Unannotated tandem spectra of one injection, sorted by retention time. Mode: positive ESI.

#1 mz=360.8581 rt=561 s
strong (>30%): 163.075
medium (5-30%): 107.966 105.033 343.152 106.038 192.942 249.894 274.925 340.165 221.121

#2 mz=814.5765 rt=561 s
strong (>30%): 812.594 812.090 814.569
medium (5-30%): 810.615 811.115 811.619 810.112 289.235 173.154 115.111

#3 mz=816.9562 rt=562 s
strong (>30%): 815.069 814.570 813.096
medium (5-30%): 812.597 813.598 173.152 814.099 214.154 816.951 814.821

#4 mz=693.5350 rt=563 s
strong (>30%): 693.532
medium (5-30%): 687.488 175.130 231.193 361.888 233.174 243.183 338.902 107.969 388.804

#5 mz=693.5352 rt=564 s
strong (>30%): 693.529
medium (5-30%): 117.091 173.155 685.519 685.025 176.139 686.026
weak (<5%): 369.258 687.491 231.195

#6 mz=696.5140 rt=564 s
strong (>30%): 694.031 693.531 694.534 696.508
medium (5-30%): 685.016 685.510 173.152 117.091 231.193 115.111

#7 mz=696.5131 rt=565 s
strong (>30%): 694.032 693.529 696.509 694.532
medium (5-30%): 685.521 173.153 686.018 115.111 117.089 301.213

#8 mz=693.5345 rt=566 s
strong (>30%): 693.530
medium (5-30%): 173.154 685.521 117.090
weak (<5%): 685.016 115.112 687.499 233.177 686.025 687.992

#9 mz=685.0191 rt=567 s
strong (>30%): 685.017 231.194
medium (5-30%): 173.153 115.111 269.719 347.278 301.217 336.757 117.092 241.199

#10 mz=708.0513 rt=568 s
strong (>30%): 365.134 708.047 704.498
medium (5-30%): 705.499 706.477 704.999 366.140 703.990 117.091 299.943

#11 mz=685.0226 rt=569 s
strong (>30%): 685.016 173.153
medium (5-30%): 115.112 298.739 231.194 269.720 233.174 327.758 174.157 289.240

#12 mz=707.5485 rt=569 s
strong (>30%): 707.544 365.133 704.494 704.995
medium (5-30%): 703.989 705.511 366.143 705.993 337.110 515.058

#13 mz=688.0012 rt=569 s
strong (>30%): 685.015 685.521 173.153 686.016 687.994 117.089
medium (5-30%): 231.195 269.720 233.173 327.760

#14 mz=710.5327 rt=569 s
strong (>30%): 707.545 708.047 365.132 710.523 708.541 366.138
medium (5-30%): 707.483 173.149 706.974 115.111

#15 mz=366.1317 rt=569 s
strong (>30%): 151.097 362.352 252.877

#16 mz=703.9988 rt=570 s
strong (>30%): 703.995 365.135 699.993 700.490
medium (5-30%): 115.115 366.142 685.009 701.446 221.136 332.813

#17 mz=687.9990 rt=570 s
strong (>30%): 685.018 173.153 685.518 686.021 687.997 231.196 115.111
medium (5-30%): 117.090 270.218 269.717

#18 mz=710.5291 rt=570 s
strong (>30%): 707.545 708.048 708.547 365.134
medium (5-30%): 710.523 366.141 707.481 231.194 699.017 706.976

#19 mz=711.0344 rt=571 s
strong (>30%): 707.548 708.049 365.135 711.028 708.551 366.138
medium (5-30%): 709.047 115.110 706.970 117.087

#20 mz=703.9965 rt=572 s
strong (>30%): 703.998 365.134 699.991 700.495 700.989
medium (5-30%): 695.476 701.544 173.151 700.881 701.495

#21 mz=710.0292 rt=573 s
strong (>30%): 707.543 710.022 365.135 708.048 706.976
medium (5-30%): 366.139 707.467 337.104 541.839 233.171

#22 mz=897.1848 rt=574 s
strong (>30%): 897.179
medium (5-30%): 173.154 117.089 231.196 698.495 818.546 889.639 289.239 115.110 337.111

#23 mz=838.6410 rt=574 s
strong (>30%): 838.634 173.152
medium (5-30%): 115.110 369.260 836.582 311.224 117.090 231.163 337.109 365.138

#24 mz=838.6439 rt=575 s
strong (>30%): 838.634
medium (5-30%): 233.176 115.112 117.091 365.137 834.632 231.193 832.635 429.290 489.872

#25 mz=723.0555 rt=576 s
strong (>30%): 723.054 173.150
medium (5-30%): 721.314 720.518 174.156 117.092 233.175 721.208 291.219 351.215

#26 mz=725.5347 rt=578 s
strong (>30%): 723.051 725.532 722.552 723.552
medium (5-30%): 115.111 117.092 717.034 337.103 173.157 233.173

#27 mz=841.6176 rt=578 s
strong (>30%): 839.137 838.635 841.619 839.638
medium (5-30%): 173.154 117.091 115.113 231.195 174.156 720.517

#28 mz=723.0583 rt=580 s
strong (>30%): 723.053
medium (5-30%): 173.154 714.036 117.090 115.112
weak (<5%): 175.132 231.195 233.172 714.543 715.041

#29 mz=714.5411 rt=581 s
strong (>30%): 714.537
medium (5-30%): 231.195 173.153 115.113 117.092 233.176 712.867 272.195 356.777 330.238

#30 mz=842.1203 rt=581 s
strong (>30%): 839.136 838.632 839.639 842.116 115.111
medium (5-30%): 173.153 840.140 830.606 175.133 231.198

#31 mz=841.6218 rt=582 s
strong (>30%): 839.136 838.636 841.616 839.638
medium (5-30%): 173.152 115.112
weak (<5%): 231.192 117.091 175.131 347.281

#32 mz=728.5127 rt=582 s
strong (>30%): 725.533 725.030 726.033
medium (5-30%): 728.509 726.533 173.153
weak (<5%): 115.113 717.016 117.091 371.241

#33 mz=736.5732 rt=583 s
strong (>30%): 736.566 734.024
medium (5-30%): 733.521 733.020 734.521 173.150 735.012 175.138 214.959 233.172

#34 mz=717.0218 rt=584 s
strong (>30%): 714.038 714.536 173.153 715.037 117.091 233.174
medium (5-30%): 231.193 115.112 717.015 715.272

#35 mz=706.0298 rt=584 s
strong (>30%): 365.135 173.152
medium (5-30%): 366.142 175.134 310.887 704.046 177.088 702.519 312.305 224.891

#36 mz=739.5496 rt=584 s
strong (>30%): 737.067 736.561 737.572 739.546
medium (5-30%): 735.996 386.795 737.198 728.530 337.103 505.334

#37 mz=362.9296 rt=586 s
strong (>30%): 163.074 105.034 107.966 164.080 129.982
medium (5-30%): 297.263 123.941 165.085 192.943 106.035

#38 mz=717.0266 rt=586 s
strong (>30%): 714.543 714.037 173.152 715.034 269.719
medium (5-30%): 233.173 117.091 175.133 231.195 272.199

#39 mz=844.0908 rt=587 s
strong (>30%): 841.109 841.614 844.094 842.114
medium (5-30%): 840.135 115.111 231.192 840.631 231.214 839.636

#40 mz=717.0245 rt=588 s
strong (>30%): 714.038 714.535 173.154 298.740 269.718 231.192 117.090 715.038 115.110 405.324

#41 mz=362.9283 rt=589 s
strong (>30%): 163.072 164.078 107.968 158.963 105.031 118.969 243.095 249.163 226.956 292.953

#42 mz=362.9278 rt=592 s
strong (>30%): 163.075 158.960 361.156 105.034 226.953
medium (5-30%): 90.976 106.037 361.373 203.863 361.184

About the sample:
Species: Homo sapiens
Instrument: maXis
Sample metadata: material: skin swab
Project: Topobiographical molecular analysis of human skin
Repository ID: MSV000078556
